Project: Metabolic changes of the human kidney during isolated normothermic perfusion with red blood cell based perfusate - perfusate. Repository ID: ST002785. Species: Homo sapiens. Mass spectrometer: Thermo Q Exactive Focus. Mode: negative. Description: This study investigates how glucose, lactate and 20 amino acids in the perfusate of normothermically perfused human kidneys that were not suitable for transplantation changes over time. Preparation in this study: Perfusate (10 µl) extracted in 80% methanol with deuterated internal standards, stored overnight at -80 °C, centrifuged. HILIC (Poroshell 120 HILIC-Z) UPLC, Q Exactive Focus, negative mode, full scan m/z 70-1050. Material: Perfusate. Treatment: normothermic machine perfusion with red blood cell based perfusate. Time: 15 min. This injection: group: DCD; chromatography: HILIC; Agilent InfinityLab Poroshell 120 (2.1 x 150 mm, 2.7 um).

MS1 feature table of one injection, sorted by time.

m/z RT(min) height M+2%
293.179 1.96 8.4e4 -
110.976 1.96 6.2e4 -
204.128 1.96 5.4e4 -
176.884 1.96 5.1e4 -
159.893 1.96 4.6e4 -
407.162 1.96 3.8e4 -
210.931 1.96 3.4e4 -
185.048 1.97 4.2e4 -
136.991 1.97 3.9e4 -
312.171 1.97 9.1e4 -
180.033 1.97 7.1e4 -
151.061 1.97 6.4e4 -
199.064 1.97 6.0e4 -
224.077 1.97 5.8e4 -
99.925 1.97 5.7e4 -
277.201 1.97 3.4e4 -
297.152 1.98 2.1e5 -
199.035 1.98 4.6e4 -
88.004 1.98 4.0e4 -
205.159 1.98 1.7e5 -
213.964 1.98 1.6e5 -
140.986 1.98 1.3e5 -
124.984 1.98 8.6e4 -
343.265 1.98 8.3e4 -
309.173 1.98 7.1e4 -
270.088 1.98 5.5e4 -
341.269 1.98 5.3e4 -
339.208 1.98 4.7e4 -
451.233 1.98 4.3e4 -
339.199 1.99 2.9e5 -
317.225 1.99 2.8e5 29
375.220 1.99 2.2e5 -
327.232 1.99 1.9e5 -
158.049 1.99 1.5e5 -
367.358 1.99 1.3e5 -
409.178 1.99 1.3e5 36
120.035 1.99 1.2e5 -
365.266 1.99 1.2e5 -
171.012 1.99 9.2e4 -
305.248 1.99 8.5e4 -
307.264 1.99 8.2e4 -
215.032 1.99 7.7e4 -
309.279 1.99 7.4e4 -
295.263 1.99 6.8e4 -
381.373 1.99 6.5e4 -
277.059 1.99 6.3e4 -
136.028 1.99 6.1e4 -
207.012 1.99 5.8e4 -
363.251 1.99 5.4e4 -
339.326 1.99 5.2e4 -
341.249 1.99 4.5e4 -
179.056 1.99 4.4e4 -
311.295 2.00 2.1e5 -
315.209 2.00 1.9e5 32
174.887 2.00 1.6e5 -
343.284 2.00 1.5e5 -
341.222 2.00 1.4e5 -
427.379 2.00 1.3e5 -
171.008 2.00 1.2e5 -
344.285 2.00 8.7e4 -
329.269 2.00 6.8e4 -
197.060 2.00 6.6e4 -
343.219 2.00 4.4e4 -
243.062 2.00 4.2e4 -
152.029 2.00 4.1e4 -
353.199 2.00 4.0e4 -
133.992 2.00 3.6e4 -
280.070 2.00 3.5e4 -
218.991 2.00 3.5e4 -
345.281 2.00 2.8e5 -
267.232 2.00 2.5e5 -
137.024 2.00 2.3e5 -
539.504 2.00 1.1e5 -
349.204 2.00 1.0e5 -
94.990 2.00 8.7e4 -
570.349 2.00 8.3e4 -
365.236 2.00 6.6e4 -
395.389 2.00 6.4e4 -
277.086 2.00 6.3e4 -
204.976 2.00 4.9e4 -
192.033 2.00 4.1e4 -
250.111 2.00 4.0e4 -
160.892 2.00 3.6e4 -
225.007 2.01 3.0e5 -
399.347 2.01 2.9e5 -
330.918 2.01 2.9e5 -
124.991 2.01 2.9e5 -
337.235 2.01 2.4e5 -
313.191 2.01 2.3e5 31
349.352 2.01 2.3e5 -
511.473 2.01 1.7e5 -
280.991 2.01 1.7e5 -
327.253 2.01 1.5e5 -
239.201 2.01 1.4e5 -
510.610 2.01 1.4e5 -
315.041 2.01 1.4e5 -
449.218 2.01 1.3e5 -
301.238 2.01 1.3e5 -
336.374 2.01 1.2e5 -
542.318 2.01 1.0e5 -
192.989 2.01 1.0e5 -
187.097 2.01 8.6e4 -
225.069 2.01 8.1e4 -
338.961 2.01 8.0e4 -
162.893 2.01 6.7e4 -
289.341 2.01 6.4e4 -
173.081 2.01 6.4e4 -
229.057 2.01 6.4e4 -
425.363 2.01 6.3e4 -
289.193 2.01 6.0e4 -
279.994 2.01 5.8e4 -
420.467 2.01 5.2e4 -
384.007 2.01 4.7e4 -
187.002 2.01 4.5e4 -
258.921 2.01 4.3e4 -
131.957 2.01 3.9e4 -
290.347 2.01 2.5e5 -
115.040 2.01 2.2e5 -
398.486 2.01 2.2e5 -
225.186 2.01 1.9e5 -
313.386 2.01 1.3e5 -
404.014 2.01 1.3e5 -
263.023 2.01 1.2e5 -
323.189 2.01 9.9e4 -
421.329 2.01 9.7e4 -
292.344 2.01 9.3e4 -
312.329 2.01 9.0e4 -
329.922 2.01 8.2e4 -
411.118 2.01 7.6e4 -
251.352 2.01 7.5e4 -
152.002 2.01 7.4e4 -
302.984 2.01 6.8e4 -
337.204 2.01 6.3e4 -
437.972 2.01 6.2e4 -
300.376 2.01 6.2e4 -
238.342 2.01 6.2e4 -
246.074 2.01 6.0e4 -
214.047 2.01 5.4e4 -
397.479 2.01 4.8e4 -
187.051 2.02 7.2e4 -
195.079 2.02 6.1e4 -
397.331 2.02 5.2e4 -
217.061 2.02 4.7e4 -
123.021 2.02 4.1e4 -
213.186 2.02 1.8e5 -
272.062 2.02 1.4e5 -
452.192 2.02 1.3e5 -
108.902 2.02 1.1e5 -
142.973 2.02 1.0e5 -
163.896 2.02 9.1e4 -
169.063 2.02 8.9e4 -
439.969 2.02 7.0e4 -
248.080 2.02 6.4e4 -
110.899 2.02 5.8e4 -
155.107 2.02 4.9e4 -
427.114 2.02 4.3e4 -
167.034 2.02 3.5e4 -
297.243 2.03 2.4e5 -
382.010 2.03 2.2e5 -
152.883 2.03 1.9e5 -
185.154 2.03 1.5e5 -
150.886 2.03 1.5e5 -
241.012 2.03 8.3e4 -
256.994 2.03 6.5e4 -
178.054 2.03 5.2e4 -
233.918 2.03 4.8e4 -
280.937 2.03 4.8e4 -
197.973 2.03 4.2e4 -
313.238 2.03 3.9e4 -
119.976 2.03 3.6e4 -
70.946 2.03 1.4e5 -
96.922 2.03 1.4e5 -
152.035 2.03 1.1e5 -
145.050 2.03 7.6e4 -
326.047 2.03 7.6e4 -
224.007 2.03 6.0e4 -
411.194 2.04 1.6e5 -
160.954 2.04 9.1e4 -
197.154 2.04 7.9e4 -
224.101 2.04 5.8e4 -
87.972 2.04 5.2e4 -
237.916 2.04 5.0e4 -
228.963 2.04 4.7e4 -
358.241 2.04 3.8e4 -
248.973 2.05 2.2e5 -
269.212 2.05 9.7e4 -
299.259 2.05 8.6e4 -
183.139 2.05 8.2e4 -
95.025 2.05 6.4e4 -
193.979 2.05 6.0e4 -
149.108 2.05 2.5e5 -
144.064 2.05 7.8e4 -
166.835 2.06 1.5e5 -
194.093 2.06 5.4e4 -
235.120 2.06 5.2e4 -
435.238 2.06 1.5e5 -
153.868 2.06 1.4e5 -
271.228 2.06 1.4e5 -
305.198 2.06 1.2e5 -
169.834 2.06 1.1e5 -
125.097 2.06 1.1e5 -
311.222 2.06 9.2e4 -
175.124 2.06 8.0e4 -
71.013 2.06 6.5e4 -
315.893 2.06 6.0e4 -
169.123 2.07 2.8e5 -
193.108 2.07 2.6e5 -
161.108 2.07 1.3e5 -
435.085 2.07 1.3e5 -
119.061 2.07 1.1e5 -
158.956 2.07 9.8e4 -
155.865 2.07 9.3e4 -
244.155 2.07 8.4e4 -
243.033 2.07 6.7e4 -
214.071 2.07 3.0e5 -
352.056 2.07 1.8e5 -
211.095 2.07 1.8e5 -
332.915 2.07 1.8e5 -
138.875 2.07 1.3e5 -
196.903 2.07 9.8e4 -
241.084 2.07 9.1e4 -
294.080 2.07 7.9e4 -
185.045 2.07 7.8e4 -
136.878 2.07 7.7e4 -
210.842 2.07 7.7e4 -
217.144 2.07 6.3e4 -
85.029 2.07 4.3e4 -
189.113 2.08 2.2e5 -
331.918 2.08 1.4e5 -
329.152 2.08 1.3e5 -
185.118 2.08 1.3e5 -
433.086 2.08 9.9e4 -
270.797 2.08 7.1e4 -
416.183 2.08 6.8e4 -
127.001 2.08 6.0e4 -
449.362 2.08 5.9e4 -
215.138 2.08 5.6e4 -
206.942 2.08 3.0e5 -
595.493 2.08 1.4e5 -
354.137 2.08 9.4e4 -
213.149 2.08 9.1e4 -
136.899 2.08 7.7e4 -
227.004 2.08 4.7e4 -
319.151 2.09 6.1e4 -
227.129 2.09 5.9e4 -
447.347 2.09 4.7e4 -
356.169 2.09 4.0e4 -
242.176 2.09 2.3e5 -
432.151 2.09 1.1e5 -
593.478 2.09 1.1e5 -
135.093 2.09 8.4e4 -
97.965 2.09 7.7e4 -
167.836 2.09 7.6e4 -
268.801 2.09 7.3e4 -
92.034 2.09 6.1e4 -
234.976 2.09 5.6e4 -
449.081 2.09 4.0e4 -
192.911 2.10 1.6e5 -
246.117 2.10 7.6e4 -
215.165 2.10 7.4e4 -
113.097 2.10 6.9e4 -
447.133 2.10 4.8e4 -
169.834 2.11 1.0e5 -
329.233 2.11 6.5e4 -
156.001 2.11 8.7e4 -
439.969 2.11 5.4e4 -
221.081 2.12 1.8e5 -
221.104 2.12 1.5e5 -
403.176 2.12 1.3e5 -
228.803 2.12 8.7e4 -
233.799 2.12 7.9e4 -
232.801 2.12 7.7e4 -
236.804 2.12 5.2e4 -
190.856 2.12 3.8e4 -
127.076 2.12 3.6e4 -
333.131 2.12 3.5e4 -
294.938 2.12 3.4e4 -
234.797 2.13 4.2e4 -
137.072 2.13 3.9e4 -
244.137 2.13 3.8e4 -
74.033 2.13 3.7e4 -
319.152 2.13 3.7e4 -
233.918 2.13 3.1e4 -
236.799 2.13 1.1e5 -
235.800 2.13 5.9e4 -
285.088 2.13 3.3e4 -
185.082 2.13 3.2e4 -
231.802 2.14 8.9e4 -
140.987 2.14 5.0e4 -
134.936 2.14 3.5e4 -
234.802 2.14 1.1e5 -
233.803 2.14 3.4e4 -
166.022 2.14 3.2e4 -
162.932 2.14 3.1e4 -
232.801 2.15 7.0e4 -
171.831 2.15 5.6e4 -
125.900 2.15 3.8e4 -
238.796 2.15 3.8e4 -
240.871 2.15 3.5e4 -
101.061 2.16 2.5e5 -
278.784 2.16 3.5e4 -
348.275 2.17 5.1e4 -
315.893 2.17 3.6e4 -
142.020 2.17 9.1e4 -
324.231 2.18 6.7e4 -
316.890 2.18 1.2e5 -
201.113 2.18 4.4e4 -
453.085 2.18 3.7e4 -
232.801 2.19 6.3e4 -
277.785 2.20 3.5e4 -
280.785 2.21 5.5e4 -
184.858 2.21 5.0e4 -
173.118 2.21 4.1e4 -
194.854 2.21 3.9e4 -
161.935 2.22 2.0e5 -
180.856 2.22 8.0e4 -
239.912 2.23 7.1e4 -
196.854 2.23 5.0e4 -
239.092 2.23 7.6e4 -
451.233 2.23 5.8e4 -
284.055 2.23 3.9e4 -
183.934 2.24 4.3e4 -
178.859 2.24 2.4e5 -
162.893 2.24 4.1e4 -
427.189 2.27 1.7e5 28
92.025 2.27 5.6e4 -
232.801 2.27 4.6e4 -
116.080 2.29 1.9e5 -
136.028 2.29 5.6e4 -
229.020 2.30 5.2e4 -
168.999 2.31 1.1e5 -
162.934 2.32 4.2e4 -
204.976 2.34 6.0e4 -
204.942 2.36 4.1e4 -
176.859 2.37 1.6e5 -
277.086 2.40 4.0e4 -
162.934 2.47 4.1e4 -
343.025 2.53 5.0e4 -
189.000 2.57 3.5e4 -
232.801 2.58 4.1e4 -
214.022 2.58 3.6e4 -
162.934 2.62 3.5e4 -
136.863 2.66 1.6e5 -
168.030 2.66 4.1e4 -
278.152 2.70 6.8e4 -
297.153 2.70 3.4e4 -
195.079 2.70 1.7e5 -
113.061 2.70 5.4e4 -
272.883 2.71 3.6e4 -
197.076 2.72 6.2e4 -
249.063 2.72 3.7e4 -
232.801 2.73 4.4e4 -
88.012 2.81 6.7e4 -
190.965 2.86 3.4e4 -
127.017 2.89 4.5e4 -
216.961 2.90 8.5e4 -
171.004 2.90 7.3e4 -
229.994 2.91 3.6e4 -
222.080 2.94 6.8e4 -
319.139 2.96 2.8e5 -
151.061 2.96 2.0e5 -
230.990 2.96 1.1e5 -
162.934 2.96 3.4e4 -
294.939 2.96 3.3e4 -
163.840 2.97 2.4e5 -
239.021 2.97 3.2e4 -
280.042 2.99 8.7e4 -
355.116 2.99 6.9e4 -
232.987 3.00 4.2e4 -
232.801 3.00 3.9e4 -
248.080 3.00 3.2e4 -
118.001 3.01 1.3e5 -
243.062 3.02 9.4e4 -
282.039 3.04 3.1e4 -
236.096 3.04 3.3e4 -
281.036 3.05 2.8e5 -
179.860 3.05 1.4e5 -
344.051 3.07 4.7e4 -
944.001 3.07 3.8e4 -
152.023 3.08 5.3e4 -
257.939 3.10 1.5e5 -
174.059 3.10 7.3e4 -
174.861 3.11 2.4e5 -
189.000 3.11 4.7e4 -
198.026 3.11 3.7e4 -
177.860 3.12 2.4e5 -
182.861 3.12 1.4e5 -
134.990 3.12 4.5e4 -
315.041 3.12 4.1e4 -
135.074 3.13 4.8e4 -
174.002 3.13 3.5e4 -
192.990 3.15 3.2e4 -
96.922 3.16 1.4e5 -
150.056 3.16 1.0e5 -
118.927 3.19 6.2e4 -
172.005 3.19 7.7e4 -
134.988 3.19 5.7e4 -
181.857 3.19 5.4e4 -
248.080 3.19 3.3e4 -
182.856 3.20 1.1e5 -
